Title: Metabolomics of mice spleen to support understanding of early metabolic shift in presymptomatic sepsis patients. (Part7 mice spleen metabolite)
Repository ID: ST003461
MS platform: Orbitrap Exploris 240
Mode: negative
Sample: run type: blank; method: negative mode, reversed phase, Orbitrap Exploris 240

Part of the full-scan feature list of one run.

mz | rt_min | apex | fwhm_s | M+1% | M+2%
100.953 | 9.90 | 2.4e4 | 6 | - | -
102.933 | 9.91 | 7.6e4 | 8 | - | -
357.922 | 9.91 | 4.4e4 | 43 | - | -
333.865 | 9.91 | 3.8e4 | 11 | - | -
748.723 | 9.91 | 3.4e4 | 13 | - | -
223.951 | 9.91 | 3.3e4 | 17 | - | -
541.824 | 9.92 | 3.8e4 | 7 | - | -
594.838 | 9.92 | 3.3e4 | 33 | - | -
494.815 | 9.92 | 2.7e4 | 10 | - | -
299.824 | 9.92 | 2.6e4 | 16 | - | -
509.798 | 9.92 | 2.3e4 | 7 | - | -
241.914 | 9.93 | 6.1e4 | 5 | - | -
141.936 | 9.93 | 4.5e4 | 24 | - | -
216.870 | 9.93 | 3.7e4 | 53 | - | -
143.914 | 9.93 | 3.0e4 | 5 | - | -
159.947 | 9.93 | 3.0e4 | 5 | - | -
450.842 | 9.93 | 2.3e4 | 6 | - | -
412.192 | 9.94 | 8.1e4 | 9 | - | -
202.929 | 9.94 | 3.9e4 | 10 | - | -
672.780 | 9.94 | 3.7e4 | 27 | - | -
414.851 | 9.94 | 3.4e4 | 39 | - | -
83.931 | 9.94 | 3.2e4 | 5 | - | -
146.884 | 9.94 | 3.1e4 | 23 | - | -
397.138 | 9.94 | 2.8e4 | 10 | - | -
544.818 | 9.95 | 4.5e4 | 41 | - | -
489.825 | 9.95 | 4.4e4 | 53 | - | -
228.897 | 9.95 | 3.3e4 | 4 | - | -
343.893 | 9.95 | 3.2e4 | 22 | - | -
678.796 | 9.96 | 2.5e4 | 4 | - | -
175.942 | 9.97 | 4.2e4 | 49 | - | -
218.952 | 9.97 | 3.3e4 | 5 | - | -
208.977 | 9.97 | 3.3e4 | 9 | - | -
187.098 | 9.97 | 2.7e4 | 13 | - | -
178.904 | 9.99 | 4.6e4 | 43 | - | -
263.866 | 9.99 | 4.1e4 | 79 | - | -
355.849 | 9.99 | 3.9e4 | 30 | - | -
320.834 | 9.99 | 3.9e4 | 24 | - | -
617.768 | 9.99 | 3.6e4 | 7 | - | -
538.826 | 9.99 | 3.0e4 | 7 | - | -
525.772 | 9.99 | 2.4e4 | 4 | - | -
417.849 | 10.00 | 3.5e4 | 6 | - | -
598.780 | 10.00 | 3.4e4 | 5 | - | -
262.858 | 10.00 | 2.8e4 | 7 | - | -
488.808 | 10.00 | 2.8e4 | 23 | - | -
204.897 | 10.00 | 2.7e4 | 10 | - | -
339.807 | 10.01 | 6.1e4 | 114 | - | -
147.942 | 10.01 | 3.6e4 | 10 | - | -
519.778 | 10.01 | 3.3e4 | 8 | - | -
602.765 | 10.01 | 2.7e4 | 6 | - | -
518.831 | 10.02 | 4.1e4 | 11 | - | -
186.934 | 10.02 | 4.0e4 | 16 | - | -
214.926 | 10.02 | 2.4e4 | 6 | - | -
358.841 | 10.03 | 5.2e4 | 157 | - | -
553.118 | 10.03 | 4.7e4 | 5 | - | -
689.094 | 10.03 | 3.7e4 | 4 | - | -
250.884 | 10.03 | 3.7e4 | 7 | - | -
176.949 | 10.03 | 3.5e4 | 20 | - | -
557.871 | 10.03 | 3.5e4 | 9 | - | -
561.865 | 10.03 | 3.4e4 | 5 | - | -
422.230 | 10.03 | 3.0e4 | 6 | - | -
256.921 | 10.03 | 2.9e4 | 8 | - | -
324.846 | 10.03 | 2.6e4 | 9 | - | -
475.175 | 10.04 | 6.2e4 | 7 | - | -
485.131 | 10.04 | 5.9e4 | 5 | - | -
424.178 | 10.04 | 5.5e4 | 6 | - | -
384.874 | 10.04 | 3.9e4 | 5 | - | -
147.935 | 10.04 | 3.2e4 | 12 | - | -
550.800 | 10.04 | 3.0e4 | 5 | - | -
102.957 | 10.04 | 2.9e4 | 3 | - | -
119.033 | 10.04 | 2.8e4 | 4 | - | -
507.876 | 10.04 | 2.5e4 | 5 | - | -
195.855 | 10.04 | 2.4e4 | 5 | - | -
204.974 | 10.04 | 2.3e4 | 3 | - | -
341.076 | 10.05 | 6.2e4 | 4 | - | -
370.041 | 10.05 | 4.9e4 | 3 | - | -
380.070 | 10.05 | 4.7e4 | 3 | - | -
318.070 | 10.05 | 3.9e4 | 3 | - | -
621.105 | 10.05 | 3.5e4 | 3 | - | -
130.984 | 10.05 | 3.3e4 | 19 | - | -
520.911 | 10.05 | 2.9e4 | 5 | - | -
246.908 | 10.05 | 2.6e4 | 11 | - | -
483.792 | 10.06 | 3.5e4 | 24 | - | -
123.911 | 10.06 | 3.0e4 | 4 | - | -
189.940 | 10.06 | 3.0e4 | 6 | - | -
174.865 | 10.06 | 2.2e4 | 5 | - | -
102.934 | 10.07 | 7.8e4 | 10 | - | -
306.908 | 10.07 | 3.8e4 | 34 | - | -
778.711 | 10.07 | 3.6e4 | 7 | - | -
173.876 | 10.07 | 3.3e4 | 18 | - | -
437.814 | 10.07 | 3.2e4 | 13 | - | -
330.899 | 10.07 | 3.2e4 | 11 | - | -
295.882 | 10.08 | 5.8e4 | 89 | - | -
257.920 | 10.08 | 4.5e4 | 65 | - | -
468.816 | 10.08 | 3.9e4 | 21 | - | -
538.801 | 10.09 | 4.2e4 | 22 | - | -
209.919 | 10.09 | 3.8e4 | 7 | - | -
597.790 | 10.09 | 3.0e4 | 5 | - | -
402.851 | 10.09 | 3.0e4 | 9 | - | -
337.876 | 10.09 | 2.9e4 | 8 | - | -
179.903 | 10.09 | 2.5e4 | 5 | - | -
